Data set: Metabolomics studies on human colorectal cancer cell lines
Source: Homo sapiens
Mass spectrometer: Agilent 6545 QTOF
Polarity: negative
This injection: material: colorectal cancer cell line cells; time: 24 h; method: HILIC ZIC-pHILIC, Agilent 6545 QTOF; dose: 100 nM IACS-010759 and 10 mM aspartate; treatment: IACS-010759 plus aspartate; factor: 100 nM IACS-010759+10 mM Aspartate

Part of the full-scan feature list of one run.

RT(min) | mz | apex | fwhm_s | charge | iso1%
13.13 | 603.988 | 2.5e3 | 7 | - | -
13.14 | 365.999 | 6.0e3 | 30 | - | -
13.15 | 157.044 | 7.7e3 | 26 | - | -
13.15 | 418.100 | 3.5e3 | 12 | - | -
13.15 | 96.989 | 3.1e3 | 7 | - | -
13.16 | 562.899 | 3.9e3 | 7 | - | -
13.17 | 192.050 | 9.8e3 | 31 | - | -
13.17 | 544.992 | 2.5e3 | 14 | - | -
13.17 | 113.059 | 2.4e3 | 21 | - | -
13.17 | 250.976 | 2.2e3 | 51 | - | -
13.19 | 330.985 | 5.3e3 | 21 | - | -
13.19 | 342.025 | 2.0e3 | 76 | - | -
13.21 | 113.036 | 5.7e3 | 18 | - | -
13.21 | 215.096 | 2.1e3 | 7 | - | -
13.22 | 435.106 | 4.4e3 | 12 | - | -
13.22 | 394.997 | 4.0e3 | 20 | - | -
13.22 | 784.149 | 4.0e3 | 21 | - | -
13.22 | 193.037 | 2.2e3 | 13 | - | -
13.23 | 366.021 | 3.3e3 | 22 | - | -
13.23 | 416.111 | 2.9e3 | 40 | - | -
13.25 | 352.098 | 7.6e3 | 13 | - | -
13.25 | 252.034 | 3.0e3 | 49 | - | -
13.27 | 283.078 | 4.0e3 | 24 | - | -
13.30 | 330.982 | 4.7e3 | 14 | - | -
13.30 | 219.098 | 3.5e3 | 32 | - | -
13.31 | 170.997 | 7.1e3 | 71 | - | -
13.33 | 560.899 | 7.6e3 | 18 | - | -
13.34 | 353.102 | 2.1e3 | 15 | - | -
13.35 | 122.982 | 2.9e3 | 24 | - | -
13.37 | 115.921 | 5.3e3 | 103 | - | -
13.41 | 232.082 | 2.0e3 | 21 | - | -
13.43 | 132.923 | 4.9e3 | 86 | - | -
13.48 | 344.041 | 2.1e3 | 66 | - | -
13.49 | 247.453 | 2.3e3 | 7 | - | -
13.49 | 320.895 | 2.3e3 | 80 | - | -
13.50 | 188.939 | 5.2e3 | 93 | - | -
13.50 | 562.898 | 4.3e3 | 7 | - | -
13.51 | 189.033 | 2.4e3 | 11 | - | -
13.52 | 132.938 | 2.6e3 | 78 | - | -
13.52 | 139.015 | 2.1e3 | 13 | - | -
13.54 | 96.989 | 2.4e3 | 4 | - | -
13.55 | 235.972 | 3.0e3 | 48 | - | -
13.57 | 313.952 | 3.1e3 | 31 | - | -
13.58 | 292.893 | 2.8e3 | 6 | - | -
13.58 | 373.082 | 2.6e3 | 32 | - | -
13.58 | 138.018 | 2.1e3 | 9 | - | -
13.59 | 330.979 | 5.0e3 | 26 | - | -
13.59 | 180.034 | 3.0e3 | 24 | - | -
13.59 | 243.062 | 2.5e3 | 19 | - | -
13.60 | 352.098 | 8.3e3 | 8 | - | -
13.60 | 313.930 | 7.4e3 | 65 | - | -
13.62 | 311.189 | 2.8e3 | 47 | - | -
13.63 | 120.053 | 5.7e3 | 31 | - | -
13.63 | 173.974 | 3.4e3 | 66 | - | -
13.66 | 166.054 | 7.9e3 | 234 | - | -
13.67 | 146.082 | 3.2e3 | 16 | - | -
13.67 | 208.934 | 2.3e3 | 38 | - | -
13.67 | 139.015 | 2.3e3 | 10 | - | -
13.68 | 331.001 | 2.3e3 | 10 | - | -
13.69 | 560.898 | 9.1e3 | 11 | - | -
13.69 | 174.957 | 5.1e3 | 48 | - | -
13.69 | 435.106 | 3.7e3 | 34 | 1 | 34
13.69 | 292.891 | 2.9e3 | 43 | - | -
13.69 | 156.949 | 2.5e3 | 33 | - | -
13.69 | 310.900 | 2.4e3 | 42 | - | -
13.69 | 244.905 | 2.4e3 | 22 | - | -
13.70 | 174.972 | 2.5e3 | 5 | - | -
13.71 | 122.982 | 3.1e3 | 69 | - | -
13.72 | 122.968 | 5.6e3 | 154 | - | -
13.72 | 189.035 | 2.6e3 | 13 | - | -
13.73 | 206.066 | 2.9e3 | 24 | - | -
13.73 | 102.056 | 2.3e3 | 54 | - | -
13.75 | 325.204 | 2.7e3 | 47 | 3 | 40
13.76 | 352.097 | 7.6e3 | 9 | - | -
13.76 | 228.932 | 3.2e3 | 74 | - | -
13.77 | 313.951 | 3.4e3 | 14 | - | -
13.77 | 115.934 | 2.6e3 | 105 | - | -
13.78 | 138.942 | 3.0e3 | 88 | - | -
13.78 | 96.990 | 2.6e3 | 11 | - | -
13.79 | 138.001 | 3.8e3 | 81 | - | -
13.86 | 297.152 | 2.3e3 | 95 | - | -
13.88 | 373.087 | 2.2e3 | 16 | - | -
13.89 | 255.232 | 3.1e3 | 244 | - | -
13.89 | 373.083 | 2.5e3 | 33 | - | -
13.90 | 96.990 | 3.1e3 | 7 | - | -
13.90 | 418.099 | 2.9e3 | 11 | - | -
13.92 | 326.035 | 3.0e3 | 5 | - | -
13.93 | 139.014 | 2.2e3 | 17 | - | -
13.94 | 494.994 | 2.9e3 | 25 | - | -
13.95 | 111.001 | 3.0e3 | 54 | - | -
13.95 | 189.034 | 2.6e3 | 20 | - | -
13.97 | 560.900 | 9.1e3 | 4 | - | -
13.97 | 255.132 | 5.1e3 | 14 | - | -
13.98 | 313.952 | 2.9e3 | 21 | - | -
13.98 | 156.065 | 2.8e3 | 20 | - | -
13.99 | 149.060 | 3.7e3 | 20 | - | -
13.99 | 290.057 | 2.3e3 | 15 | - | -
14.01 | 149.045 | 7.1e3 | 21 | - | -
14.02 | 255.151 | 2.9e3 | 15 | - | -
14.02 | 188.956 | 2.8e3 | 80 | - | -
14.02 | 138.018 | 2.3e3 | 26 | - | -
14.03 | 290.037 | 4.5e3 | 21 | - | -
14.03 | 544.992 | 2.4e3 | 14 | - | -
14.04 | 117.075 | 1.1e4 | 20 | - | -
14.04 | 204.913 | 3.5e3 | 89 | - | -
14.04 | 281.003 | 3.5e3 | 84 | - | -
14.06 | 174.958 | 3.2e3 | 15 | - | -
14.07 | 345.000 | 3.5e3 | 46 | - | -
14.07 | 105.019 | 2.7e3 | 24 | - | -
14.11 | 560.899 | 9.2e3 | 15 | - | -
14.11 | 96.990 | 3.0e3 | 10 | - | -
14.11 | 331.001 | 2.8e3 | 16 | - | -
14.13 | 253.136 | 2.1e3 | 9 | - | -
14.14 | 253.117 | 3.8e3 | 9 | - | -
14.14 | 146.966 | 2.1e3 | 49 | - | -
14.17 | 96.979 | 5.2e3 | 67 | - | -
14.17 | 222.062 | 2.8e3 | 12 | - | -
14.19 | 444.997 | 3.3e3 | 7 | - | -
14.19 | 144.063 | 2.0e3 | 27 | - | -
14.21 | 212.023 | 7.6e3 | 19 | - | -
14.21 | 394.998 | 4.0e3 | 10 | 1 | 36
14.21 | 212.041 | 3.8e3 | 21 | - | -
14.22 | 120.053 | 5.5e3 | 22 | - | -
14.22 | 191.018 | 2.1e3 | 34 | - | -
14.24 | 199.033 | 2.2e3 | 21 | - | -
14.25 | 96.981 | 6.0e3 | 11 | - | -
14.26 | 239.158 | 4.2e3 | 145 | - | -
14.28 | 222.044 | 5.1e3 | 22 | - | -
14.32 | 205.100 | 8.2e3 | 19 | - | -
14.32 | 251.120 | 6.7e3 | 23 | - | -
14.32 | 177.040 | 4.9e3 | 25 | - | -
14.32 | 177.056 | 2.5e3 | 26 | - | -
14.32 | 161.057 | 2.1e3 | 15 | - | -
14.38 | 330.979 | 5.1e3 | 330 | - | -
14.38 | 418.099 | 2.8e3 | 15 | - | -
14.38 | 252.104 | 2.2e3 | 23 | - | -
14.39 | 189.032 | 3.1e3 | 22 | - | -
14.39 | 116.929 | 3.0e3 | 28 | - | -
14.39 | 162.057 | 2.3e3 | 20 | - | -
14.40 | 162.041 | 4.5e3 | 16 | - | -
14.40 | 280.903 | 2.1e3 | 170 | - | -
14.41 | 562.899 | 4.2e3 | 4 | - | -
14.41 | 352.097 | 3.7e3 | 9 | - | -
14.41 | 154.037 | 3.6e3 | 7 | - | -
14.42 | 444.996 | 2.7e3 | 4 | - | -
14.42 | 247.448 | 2.4e3 | 5 | - | -
14.42 | 325.983 | 2.2e3 | 25 | - | -
14.43 | 288.021 | 4.3e3 | 26 | - | -
14.43 | 154.048 | 4.2e3 | 29 | - | -
14.43 | 96.990 | 3.3e3 | 11 | - | -
14.43 | 260.012 | 2.5e3 | 23 | - | -
14.43 | 220.020 | 2.3e3 | 23 | - | -
14.46 | 189.035 | 2.4e3 | 4 | - | -
14.50 | 245.004 | 2.2e3 | 88 | - | -
14.51 | 694.956 | 2.1e3 | 30 | - | -
14.52 | 175.072 | 2.2e3 | 26 | - | -
14.52 | 693.969 | 2.0e3 | 190 | - | -
14.54 | 378.119 | 2.1e3 | 24 | - | -
14.55 | 202.072 | 3.2e3 | 9 | - | -
14.56 | 247.451 | 2.2e3 | 4 | - | -
14.57 | 75.009 | 5.8e3 | 20 | - | -
14.58 | 137.049 | 2.4e3 | 22 | - | -
14.58 | 279.053 | 2.2e3 | 16 | - | -
14.59 | 111.033 | 1.1e4 | 23 | - | -
14.59 | 378.096 | 3.6e3 | 22 | 1 | 28
14.59 | 117.019 | 3.2e3 | 21 | - | -
14.59 | 494.995 | 2.1e3 | 7 | - | -
14.60 | 75.020 | 3.1e3 | 21 | - | -
14.60 | 243.062 | 2.6e3 | 26 | - | -
14.61 | 603.986 | 2.5e3 | 9 | - | -
14.63 | 137.034 | 4.6e3 | 21 | - | -
14.63 | 315.984 | 2.6e3 | 14 | - | -
14.64 | 308.994 | 7.4e3 | 20 | - | -
14.64 | 290.088 | 3.2e3 | 26 | - | -
14.65 | 416.111 | 2.4e3 | 30 | - | -
14.66 | 288.075 | 2.6e3 | 21 | - | -
14.67 | 129.019 | 5.3e3 | 24 | - | -
14.67 | 335.011 | 4.9e3 | 22 | - | -
14.67 | 309.015 | 4.6e3 | 16 | - | -
14.67 | 129.034 | 2.8e3 | 28 | - | -
14.67 | 333.994 | 2.7e3 | 22 | - | -
14.67 | 242.060 | 2.6e3 | 22 | - | -
14.67 | 386.972 | 2.5e3 | 14 | - | -
14.68 | 174.971 | 2.8e3 | 7 | - | -
14.68 | 1005.008 | 2.6e3 | 644 | - | -
14.69 | 334.991 | 9.6e3 | 22 | 1 | 24
14.69 | 316.981 | 8.8e3 | 20 | 1 | 17
14.69 | 352.098 | 4.5e3 | 9 | - | -
14.70 | 238.025 | 3.5e3 | 11 | - | -
14.72 | 317.002 | 4.4e3 | 12 | - | -
14.73 | 238.007 | 6.4e3 | 20 | - | -
14.73 | 435.106 | 2.1e3 | 15 | - | -
14.74 | 308.012 | 3.2e3 | 30 | - | -
14.74 | 572.105 | 2.6e3 | 21 | - | -
14.75 | 85.030 | 3.4e3 | 35 | - | -
14.75 | 544.991 | 2.2e3 | 9 | - | -
14.75 | 246.065 | 2.2e3 | 5 | - | -
14.76 | 202.066 | 6.1e3 | 27 | - | -
14.76 | 171.001 | 5.7e3 | 6 | - | -
14.76 | 218.022 | 2.9e3 | 24 | - | -
